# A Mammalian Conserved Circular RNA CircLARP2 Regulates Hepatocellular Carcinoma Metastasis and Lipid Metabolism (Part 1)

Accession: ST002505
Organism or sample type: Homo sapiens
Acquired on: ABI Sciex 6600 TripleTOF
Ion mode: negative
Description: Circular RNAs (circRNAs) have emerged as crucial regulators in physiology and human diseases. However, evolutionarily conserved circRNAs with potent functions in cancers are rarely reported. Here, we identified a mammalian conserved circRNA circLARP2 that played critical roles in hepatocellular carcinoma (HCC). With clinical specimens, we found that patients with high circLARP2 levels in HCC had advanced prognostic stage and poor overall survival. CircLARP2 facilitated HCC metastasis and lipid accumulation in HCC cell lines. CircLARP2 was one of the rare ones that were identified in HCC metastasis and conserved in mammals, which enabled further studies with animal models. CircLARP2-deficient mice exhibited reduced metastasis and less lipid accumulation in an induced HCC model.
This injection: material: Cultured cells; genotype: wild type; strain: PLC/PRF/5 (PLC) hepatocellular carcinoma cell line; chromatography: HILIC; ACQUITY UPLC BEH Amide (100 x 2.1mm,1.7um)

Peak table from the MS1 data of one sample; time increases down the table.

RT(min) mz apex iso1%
6.22 203.060 9.3e5 10
6.22 288.937 7.4e5 13
6.22 226.966 5.9e5 21
6.22 582.883 3.9e5 -
6.22 294.954 3.9e5 18
6.22 326.905 3.8e5 -
6.22 311.170 3.7e5 29
6.22 482.879 2.9e5 -
6.22 254.918 2.8e5 -
6.22 650.870 2.7e5 -
6.22 258.917 2.6e5 -
6.22 462.881 2.6e5 -
6.22 320.887 2.6e5 -
6.22 588.900 2.1e5 -
6.22 995.462 2.0e5 39
6.22 305.918 1.9e5 -
6.22 618.854 1.9e5 -
6.22 255.234 1.7e5 -
6.22 502.861 1.6e5 -
6.22 224.939 1.5e5 -
6.22 246.937 1.5e5 -
6.22 233.931 1.5e5 -
6.22 284.933 1.4e5 -
6.22 434.873 1.4e5 -
6.22 536.374 1.4e5 -
6.22 1137.455 1.3e5 -
6.22 385.192 1.2e5 -
6.22 280.939 1.1e5 -
6.22 226.928 1.1e5 -
6.22 536.886 1.0e5 -
6.22 306.938 1.0e5 -
6.22 560.887 9.8e4 -
6.24 372.305 1.1e6 25
6.24 265.149 9.0e5 14
6.24 256.956 6.1e5 -
6.24 1001.480 4.1e5 54
6.24 325.185 4.1e5 22
6.24 336.328 3.4e5 30
6.24 278.916 3.4e5 -
6.24 362.942 2.5e5 -
6.24 254.927 2.5e5 -
6.24 332.923 2.3e5 -
6.24 217.112 2.2e5 -
6.24 766.526 2.2e5 55
6.24 439.890 2.0e5 -
6.24 524.851 1.9e5 -
6.24 638.837 1.6e5 -
6.24 288.954 1.6e5 -
6.24 239.903 1.5e5 -
6.24 268.955 1.5e5 -
6.24 207.931 1.5e5 -
6.24 210.950 1.4e5 -
6.24 377.274 1.4e5 -
6.24 328.905 1.4e5 -
6.24 598.857 1.4e5 -
6.24 396.892 1.3e5 -
6.24 631.484 1.2e5 -
6.24 260.917 1.2e5 -
6.24 322.915 1.2e5 -
6.24 232.945 1.1e5 -
6.24 562.390 1.1e5 -
6.24 430.929 1.1e5 -
6.24 759.493 1.0e5 -
6.24 428.902 9.9e4 -
6.26 933.493 8.9e5 58
6.26 293.177 2.6e5 -
6.26 204.957 2.4e5 -
6.26 264.935 2.2e5 -
6.26 399.324 1.9e5 -
6.26 753.161 1.8e5 -
6.26 388.875 1.6e5 -
6.26 1069.467 1.5e5 77
6.26 297.154 1.3e5 -
6.26 308.908 1.2e5 -
6.26 351.013 1.2e5 -
6.26 385.940 9.5e4 -
6.28 419.240 8.2e5 25
6.28 481.211 7.8e5 27
6.28 549.199 7.7e5 25
6.28 487.228 6.5e5 27
6.28 617.186 5.7e5 32
6.28 691.506 3.9e5 36
6.28 685.174 2.8e5 -
6.28 611.170 2.7e5 -
6.28 623.204 2.0e5 -
6.28 679.158 1.7e5 -
6.28 400.910 1.6e5 -
6.28 691.191 1.3e5 -
6.28 221.155 1.3e5 -
6.28 866.557 9.6e4 -
6.30 589.520 6.7e5 43
6.30 657.507 4.5e5 34
6.30 555.215 4.0e5 16
6.30 474.194 3.8e5 29
6.30 719.478 3.8e5 -
6.30 787.466 3.5e5 34
6.30 543.182 3.3e5 25
6.30 474.364 3.1e5 -
6.30 855.453 2.9e5 20
6.30 651.490 2.9e5 57
6.30 445.240 2.7e5 27
6.30 725.495 2.7e5 50
6.30 397.246 2.4e5 32
6.30 329.271 2.0e5 -
6.30 793.486 1.9e5 -
6.30 401.079 1.6e5 -
6.30 475.368 1.6e5 -
6.30 747.145 1.5e5 -
6.30 311.203 1.4e5 -
6.30 861.472 1.4e5 -
6.30 923.443 1.3e5 -
6.30 465.233 1.2e5 -
6.30 343.996 1.2e5 -
6.30 781.449 1.1e5 -
6.30 429.195 1.0e5 -
6.30 469.224 9.7e4 -
6.31 341.224 2.9e5 22
6.31 403.195 1.5e5 -
6.31 895.774 1.4e5 -
6.31 712.461 1.4e5 -
6.31 963.761 1.1e5 -
6.31 958.748 9.7e4 -
6.31 765.474 9.4e4 -
6.33 791.490 5.8e5 -
6.33 383.191 4.2e5 27
6.33 368.243 1.0e5 -
6.35 231.932 2.9e5 -
6.35 1025.732 1.2e5 -
6.37 1123.679 1.6e5 80
6.42 806.558 9.6e4 46
6.46 1352.774 4.1e5 76
6.47 694.469 1.5e5 36
6.47 650.870 1.3e5 -
6.47 792.542 1.0e5 -
6.49 792.494 3.6e5 -
6.53 657.500 1.3e5 45
6.53 785.510 1.3e5 44
6.53 618.854 1.1e5 -
6.55 717.522 6.1e5 47
6.55 300.903 2.0e5 -
6.56 913.588 1.2e5 74
6.58 1149.696 1.2e5 82
6.58 644.853 1.2e5 -
6.58 624.871 1.0e5 -
6.60 961.609 7.5e5 64
6.60 951.580 5.8e5 75
6.60 582.883 2.1e5 -
6.60 978.599 1.5e5 79
6.60 841.506 1.1e5 -
6.62 1029.597 1.2e5 61
6.63 352.921 1.1e5 -
6.63 572.855 1.1e5 -
6.67 903.467 2.4e5 100
6.67 505.334 1.5e5 33
6.72 720.485 2.3e5 39
6.72 717.474 1.1e5 47
6.81 610.448 1.5e5 40
6.83 374.908 1.5e5 -
6.85 712.842 9.3e4 -
6.87 817.506 3.8e5 50
6.88 829.491 2.0e5 39
6.88 556.884 1.4e5 -
6.92 520.379 4.9e5 32
6.92 588.367 1.3e5 -
6.94 1340.774 3.2e5 68
6.94 873.479 9.4e4 -
6.96 564.346 2.0e5 37
6.97 805.491 4.3e5 55
7.03 1431.791 9.4e4 117
7.06 855.506 7.9e5 54
7.06 923.494 1.4e5 58
7.06 1372.800 1.2e5 61
7.08 705.522 6.4e5 42
7.08 645.500 1.8e5 24
7.08 773.510 1.5e5 30
7.08 459.329 9.9e4 -
7.10 422.366 6.9e5 24
7.10 396.350 2.6e5 28
7.10 1137.695 1.3e5 71
7.12 805.505 1.9e5 -
7.12 490.353 1.4e5 31
7.13 820.574 1.0e6 45
7.13 867.521 2.5e5 56
7.13 888.562 2.1e5 52
7.13 901.550 1.2e5 44
7.20 703.542 1.1e5 53
7.22 763.564 7.2e5 43
7.22 831.552 1.5e5 43
7.22 824.533 1.1e5 42
7.24 708.485 1.4e5 28
7.24 927.541 1.1e5 -
7.24 442.896 1.0e5 -
7.25 780.520 1.9e5 55
7.25 1243.721 1.8e5 67
7.27 1311.708 1.1e5 49
7.29 843.521 1.1e5 55
7.31 864.504 1.2e5 55
7.33 796.517 6.9e5 45
7.33 717.474 1.8e5 41
7.34 1438.773 3.7e5 64
